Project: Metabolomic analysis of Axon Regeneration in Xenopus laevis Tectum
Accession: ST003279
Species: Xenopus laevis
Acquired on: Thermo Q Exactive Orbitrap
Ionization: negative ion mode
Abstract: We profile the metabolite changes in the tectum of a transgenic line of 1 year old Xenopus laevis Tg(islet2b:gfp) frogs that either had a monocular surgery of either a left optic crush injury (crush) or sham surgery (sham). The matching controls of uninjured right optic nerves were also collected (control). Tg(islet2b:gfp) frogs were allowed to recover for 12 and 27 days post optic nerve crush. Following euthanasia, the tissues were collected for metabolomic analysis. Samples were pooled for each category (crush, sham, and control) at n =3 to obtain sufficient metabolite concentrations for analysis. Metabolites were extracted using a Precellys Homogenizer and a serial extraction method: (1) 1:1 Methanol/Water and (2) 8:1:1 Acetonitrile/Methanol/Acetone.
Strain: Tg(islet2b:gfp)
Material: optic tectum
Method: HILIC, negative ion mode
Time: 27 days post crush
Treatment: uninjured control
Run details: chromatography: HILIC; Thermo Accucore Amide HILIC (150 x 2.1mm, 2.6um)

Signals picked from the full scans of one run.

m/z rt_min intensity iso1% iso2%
104.9528 13.73 1.0e4 - -
378.1252 13.73 7.7e3 - -
210.0708 13.73 7.3e3 - -
169.8734 13.73 6.8e3 - -
238.8583 13.73 6.2e3 - -
172.8295 13.73 5.6e3 - -
170.8702 13.73 5.4e3 - -
71.5204 13.73 5.0e3 - -
258.9849 13.73 5.0e3 - -
364.1097 13.73 4.9e3 - -
332.1234 13.73 4.5e3 - -
204.9437 13.73 4.3e3 - -
353.0704 13.73 4.3e3 - -
309.9586 13.73 4.2e3 - -
98.9479 13.73 3.5e3 - -
150.9475 13.73 3.4e3 - -
145.9408 13.73 3.3e3 - -
194.9238 13.73 2.6e3 - -
84.9499 13.74 5.1e4 - -
224.9827 13.74 3.8e4 5 -
144.9909 13.74 2.3e4 - -
177.8649 13.74 2.0e4 - -
287.0782 13.74 1.9e4 14 -
208.9876 13.74 1.9e4 - -
187.8605 13.74 1.7e4 - -
305.9636 13.74 1.6e4 - -
166.8325 13.74 1.3e4 - -
394.1200 13.74 1.2e4 - -
189.8576 13.74 1.2e4 - -
174.9554 13.74 1.2e4 - -
190.9280 13.74 1.2e4 - -
307.9610 13.74 1.1e4 - -
203.9468 13.74 1.0e4 - -
296.9818 13.74 9.8e3 - -
179.8618 13.74 9.7e3 - -
127.8963 13.74 9.5e3 - -
179.9022 13.74 8.8e3 - -
139.8960 13.74 6.3e3 - -
192.9284 13.74 6.2e3 - -
224.8034 13.74 5.9e3 - -
206.9443 13.74 5.7e3 - -
384.0794 13.74 5.0e3 - -
181.8602 13.74 4.6e3 - -
172.8313 13.74 3.9e3 - -
172.8672 13.74 3.8e3 - -
193.9262 13.74 3.2e3 - -
91.8758 13.74 3.2e3 - -
212.9789 13.76 5.0e4 6 -
173.0845 13.76 4.9e4 - -
161.8416 13.76 3.2e4 - -
125.8993 13.76 3.2e4 - -
158.8460 13.76 3.0e4 - -
157.8717 13.76 3.0e4 - -
159.8444 13.76 3.0e4 - -
194.9882 13.76 2.4e4 - -
125.8981 13.76 2.1e4 - -
197.8120 13.76 2.0e4 - -
156.0560 13.76 1.9e4 - -
262.9763 13.76 1.9e4 - -
157.8704 13.76 1.8e4 - -
135.9700 13.76 1.8e4 - -
167.8360 13.76 1.6e4 - -
163.8386 13.76 1.3e4 - -
218.8170 13.76 1.3e4 - -
195.8056 13.76 1.2e4 - -
438.2438 13.76 1.2e4 - -
210.9833 13.76 1.1e4 - -
142.9090 13.76 1.1e4 - -
199.8095 13.76 9.2e3 - -
197.8003 13.76 7.9e3 - -
318.0875 13.76 7.8e3 - -
170.9436 13.76 7.6e3 - -
368.0843 13.76 7.4e3 - -
518.0748 13.76 7.3e3 - -
158.9778 13.76 6.9e3 - -
422.2306 13.76 6.8e3 - -
172.1099 13.76 6.6e3 - -
166.8343 13.76 6.1e3 - -
195.8037 13.76 5.8e3 - -
172.0944 13.76 5.0e3 - -
172.0640 13.76 4.9e3 - -
144.8940 13.76 4.9e3 - -
172.0803 13.76 4.7e3 - -
217.8599 13.76 4.7e3 - -
441.6812 13.76 4.7e3 - -
98.9056 13.76 4.7e3 - -
286.0922 13.76 4.6e3 - -
166.8358 13.76 4.6e3 - -
152.8829 13.76 4.5e3 - -
171.8703 13.76 4.4e3 - -
172.0270 13.76 4.2e3 - -
468.0781 13.76 3.6e3 - -
220.0977 13.76 3.4e3 - -
383.1671 13.76 3.4e3 - -
188.9713 13.76 3.3e3 - -
402.0700 13.76 3.3e3 - -
87.7215 13.76 3.3e3 - -
87.7238 13.76 3.1e3 - -
499.2835 13.76 3.1e3 - -
144.8928 13.76 3.0e3 - -
208.0562 13.76 2.9e3 - -
87.7195 13.76 2.7e3 - -
486.0687 13.76 2.6e3 - -
191.8807 13.76 2.6e3 - -
146.9866 13.76 2.5e3 - -
293.1772 13.76 2.5e3 - -
134.8938 13.78 3.3e4 - -
180.9725 13.78 3.0e4 - -
172.0835 13.78 2.6e4 - -
128.9586 13.78 2.5e4 - -
119.0340 13.78 2.3e4 - -
197.8123 13.78 2.3e4 - -
223.8494 13.78 2.1e4 - -
259.8166 13.78 2.0e4 - -
182.0220 13.78 2.0e4 - -
209.0614 13.78 2.0e4 - -
188.8971 13.78 1.9e4 - -
195.8154 13.78 1.7e4 - -
127.0003 13.78 1.7e4 - -
153.8679 13.78 1.6e4 - -
140.9119 13.78 1.6e4 - -
190.8941 13.78 1.5e4 - -
166.9150 13.78 1.5e4 - -
116.0029 13.78 1.4e4 - -
168.9120 13.78 1.3e4 - -
155.8649 13.78 1.3e4 - -
119.9460 13.78 1.2e4 - -
172.0823 13.78 1.1e4 - -
136.8908 13.78 1.1e4 - -
129.9749 13.78 1.1e4 - -
177.8443 13.78 1.1e4 - -
179.8414 13.78 1.0e4 - -
105.9593 13.78 9.9e3 - -
208.0699 13.78 9.4e3 - -
210.0711 13.78 9.4e3 - -
220.8141 13.78 9.1e3 - -
197.8147 13.78 7.3e3 - -
159.9936 13.78 7.2e3 - -
80.9731 13.78 7.2e3 - -
199.0352 13.78 6.9e3 - -
302.0286 13.78 6.6e3 - -
117.9999 13.78 6.3e3 - -
316.9483 13.78 5.8e3 - -
118.9298 13.78 5.6e3 - -
150.8858 13.78 5.5e3 - -
195.8181 13.78 5.0e3 - -
230.0073 13.78 4.9e3 - -
196.9466 13.78 4.9e3 - -
236.0807 13.78 4.4e3 - -
70.9448 13.78 4.1e3 - -
789.5038 13.78 3.9e3 - -
264.1358 13.78 3.7e3 - -
172.0787 13.78 3.6e3 - -
222.8112 13.78 3.5e3 - -
197.7789 13.78 3.5e3 - -
238.9318 13.78 3.4e3 - -
218.0986 13.78 3.4e3 - -
432.0968 13.78 3.2e3 - -
199.8112 13.78 3.1e3 - -
195.7824 13.78 3.0e3 - -
181.8992 13.78 2.9e3 - -
261.1441 13.78 2.7e3 - -
243.7553 13.78 2.2e3 - -
117.0183 13.78 2.2e3 - -
112.9797 13.78 2.2e3 - -
350.0938 13.80 4.0e3 - -
218.9860 13.80 2.9e3 - -
87.7186 13.80 2.6e3 - -
94.9239 13.81 1.5e4 - -
594.3228 13.81 1.4e4 28 -
498.2803 13.81 1.1e4 - -
94.9894 13.81 8.8e3 - -
512.2957 13.81 7.8e3 - -
131.0354 13.81 5.9e3 - -
130.9557 13.81 4.8e3 - -
88.0028 13.81 4.8e3 - -
180.8779 13.81 4.5e3 - -
87.7224 13.81 3.8e3 - -
137.0082 13.81 3.6e3 - -
241.7579 13.81 3.5e3 - -
226.8013 13.81 3.5e3 - -
529.6429 13.81 3.3e3 - -
231.8183 13.81 3.0e3 - -
89.0232 13.81 3.0e3 - -
789.4862 13.81 2.8e3 - -
100.9037 13.81 2.4e3 - -
92.9268 13.83 1.7e4 - -
231.9838 13.83 3.3e3 - -
439.2471 13.83 2.5e3 - -
485.2678 13.83 2.3e3 - -
172.0797 13.85 6.5e3 - -
187.8938 13.85 2.2e3 - -
300.0970 13.86 2.5e4 - -
138.8592 13.86 2.0e4 - -
294.9825 13.86 1.1e4 - -
168.9887 13.86 1.0e4 - -
312.9733 13.86 3.6e3 - -
110.9989 13.92 2.3e4 - -
157.8703 13.92 1.3e4 - -
178.8798 13.92 1.1e4 - -
179.8409 13.92 4.4e3 - -
172.0727 13.92 3.3e3 - -
172.0667 13.92 2.9e3 - -
157.8716 13.93 2.2e4 - -
87.7201 13.93 3.0e3 - -
121.0397 13.93 2.1e3 - -
236.0960 13.95 5.0e4 11 29
222.0802 13.95 5.0e4 13 36
135.9701 13.95 4.6e4 - -
188.8971 13.95 4.6e4 - -
136.8908 13.95 4.2e4 - -
144.9226 13.95 4.1e4 - -
231.0710 13.95 4.0e4 - -
345.1838 13.95 3.9e4 - -
167.8361 13.95 3.8e4 - -
156.0559 13.95 3.8e4 10 -
169.8329 13.95 3.4e4 - -
166.9149 13.95 3.4e4 - -
153.9913 13.95 3.2e4 - -
155.8649 13.95 3.2e4 - -
228.9940 13.95 3.2e4 - -
190.8941 13.95 3.2e4 - -
182.0221 13.95 3.0e4 - -
116.9275 13.95 2.9e4 - -
232.1091 13.95 2.7e4 16 -
140.9119 13.95 2.6e4 - -
206.0126 13.95 2.5e4 - -
260.1408 13.95 2.4e4 - -
298.0967 13.95 2.4e4 17 -
168.9120 13.95 2.4e4 - -
248.9734 13.95 2.4e4 - -
293.0896 13.95 2.3e4 - -
180.9725 13.95 2.2e4 - -
246.1249 13.95 2.2e4 17 -
162.8416 13.95 2.1e4 - -
182.9881 13.95 2.0e4 - -
270.0655 13.95 2.0e4 - -
118.0036 13.95 1.9e4 - -
105.9593 13.95 1.9e4 - -
423.2077 13.95 1.8e4 34 32
164.8386 13.95 1.8e4 - -
284.0812 13.95 1.8e4 - -
142.9089 13.95 1.8e4 - -
174.8389 13.95 1.7e4 - -
116.0029 13.95 1.6e4 - -
223.8494 13.95 1.6e4 - -
167.9312 13.95 1.6e4 - -
172.8420 13.95 1.6e4 - -
118.0000 13.95 1.5e4 - -
240.0048 13.95 1.5e4 - -
211.9731 13.95 1.5e4 - -
409.1920 13.95 1.4e4 - -
119.0339 13.95 1.3e4 - -
248.9606 13.95 1.3e4 - -
119.9460 13.95 1.3e4 - -
199.0351 13.95 1.3e4 - -
121.0033 13.95 1.2e4 - -
126.9349 13.95 1.2e4 - -
164.8992 13.95 1.1e4 - -
199.7995 13.95 1.0e4 - -
230.0073 13.95 1.0e4 - -
129.0184 13.95 1.0e4 - -
321.1030 13.95 9.7e3 - -
219.0904 13.95 9.6e3 - -
115.0026 13.95 9.6e3 - -
209.9487 13.95 9.6e3 - -
277.1308 13.95 9.6e3 - -
131.0353 13.95 9.5e3 - -
300.0316 13.95 9.3e3 - -
171.8314 13.95 9.2e3 - -
257.0467 13.95 9.1e3 - -
395.1761 13.95 9.1e3 27 35
127.0003 13.95 8.9e3 - -
128.9320 13.95 8.1e3 - -
182.9295 13.95 7.6e3 - -
169.9282 13.95 7.5e3 - -
263.1152 13.95 7.5e3 - -
163.9879 13.95 7.4e3 - -
287.1517 13.95 7.3e3 - -
302.0286 13.95 7.2e3 - -
117.0196 13.95 7.0e3 - -
121.9430 13.95 7.0e3 - -
181.8373 13.95 6.6e3 - -
118.9298 13.95 6.5e3 - -
256.9945 13.95 6.5e3 - -
129.9748 13.95 6.2e3 - -
171.8300 13.95 6.2e3 - -
429.1451 13.95 6.1e3 - -
114.0164 13.95 5.9e3 - -
146.9651 13.95 5.8e3 - -
335.9987 13.95 5.8e3 - -
211.0584 13.95 5.6e3 - -
184.0191 13.95 5.6e3 - -
382.1577 13.95 5.4e3 - -
157.8621 13.95 5.4e3 - -
144.0559 13.95 5.2e3 - -
108.9008 13.95 5.0e3 - -
183.9197 13.95 5.0e3 - -
419.2207 13.95 5.0e3 - -
238.9317 13.95 4.8e3 - -
411.1889 13.95 4.6e3 - -
158.0716 13.95 4.6e3 - -
150.9407 13.95 4.4e3 - -
192.0196 13.95 4.4e3 - -
119.9928 13.95 4.4e3 - -
196.9465 13.95 4.3e3 - -
189.8610 13.95 4.3e3 - -
138.0187 13.95 4.3e3 - -
272.0625 13.95 4.1e3 - -
192.0509 13.95 4.1e3 - -
300.0008 13.95 4.1e3 - -
121.0285 13.95 4.0e3 - -
146.9075 13.95 3.8e3 - -
101.9466 13.95 3.7e3 - -
215.8922 13.95 3.6e3 - -
218.9651 13.95 3.5e3 - -
240.0646 13.95 3.5e3 - -
209.8266 13.95 3.4e3 - -
337.9959 13.95 3.2e3 - -
356.0845 13.95 3.0e3 - -
252.0144 13.95 3.0e3 - -
325.1076 13.95 2.8e3 - -
993.5741 13.95 2.8e3 - -
172.8314 13.95 2.7e3 - -
81.9770 13.95 2.6e3 - -
384.1550 13.95 2.3e3 - -
148.9636 13.95 2.2e3 - -
421.2272 13.97 3.0e4 - -
144.9909 13.97 1.9e4 - -
162.9021 13.97 1.8e4 - -
325.1846 13.97 1.1e4 - -
107.9927 13.97 1.0e4 - -
265.1482 13.97 9.9e3 - -
311.1689 13.97 9.5e3 - -
484.2646 13.97 8.9e3 - -
249.0995 13.97 7.2e3 - -
433.2363 13.97 6.8e3 - -
339.2003 13.97 6.7e3 - -
126.9040 13.97 5.8e3 - -
261.0996 13.97 4.0e3 - -
254.0123 13.97 3.4e3 - -
157.0634 13.97 3.3e3 - -
224.8267 13.97 2.5e3 - -
130.9916 13.97 2.4e3 - -
286.0929 13.99 2.7e3 - -
84.9894 14.00 3.6e4 - -
135.9700 14.00 1.2e4 - -
789.4737 14.00 3.1e3 - -
88.9868 14.04 2.5e3 - -
153.8678 14.06 2.6e4 - -
144.9226 14.06 2.4e4 - -
136.8908 14.06 2.3e4 - -
155.8649 14.06 2.1e4 - -
166.9149 14.06 2.0e4 - -
128.9586 14.06 2.0e4 - -
105.9593 14.06 1.8e4 - -
116.9275 14.06 1.5e4 - -
298.9433 14.06 1.4e4 - -
168.9119 14.06 1.4e4 - -
171.8315 14.06 9.8e3 - -
208.0592 14.06 9.7e3 - -
116.0028 14.06 9.5e3 - -
121.0033 14.06 9.1e3 - -
131.9893 14.06 8.9e3 - -
210.0710 14.06 8.5e3 - -
230.0072 14.06 7.3e3 - -
240.0047 14.06 7.2e3 - -
199.7996 14.06 6.8e3 - -
173.8283 14.06 5.6e3 - -
88.0028 14.06 5.4e3 - -
192.8912 14.06 5.0e3 - -
259.0013 14.06 4.6e3 - -
90.0086 14.06 4.0e3 - -
118.0148 14.06 2.9e3 - -
165.0004 14.06 2.3e3 - -
300.0972 14.07 1.5e4 - -
87.7217 14.07 2.7e3 - -
223.8493 14.11 1.8e4 - -
441.6817 14.14 5.0e4 4 49
439.6847 14.14 4.5e4 - -
413.6503 14.14 4.1e4 - -
411.6533 14.14 3.6e4 - -
196.8109 14.14 3.3e4 - -
415.6474 14.14 2.9e4 - -
164.8356 14.14 2.8e4 - -
209.8334 14.14 2.1e4 - -
437.6878 14.14 2.1e4 - -
409.6564 14.14 1.3e4 - -
417.6445 14.14 1.2e4 - -
445.6757 14.14 1.0e4 - -
467.7160 14.14 8.3e3 - -
135.9701 14.14 8.0e3 - -
471.7098 14.14 6.8e3 - -
416.6087 14.14 6.1e3 - -
418.6058 14.14 5.8e3 - -
420.6029 14.14 4.0e3 - -
163.8462 14.14 2.3e3 - -
259.8165 14.16 1.7e4 - -
469.7130 14.16 1.1e4 - -
195.8155 14.16 9.1e3 - -
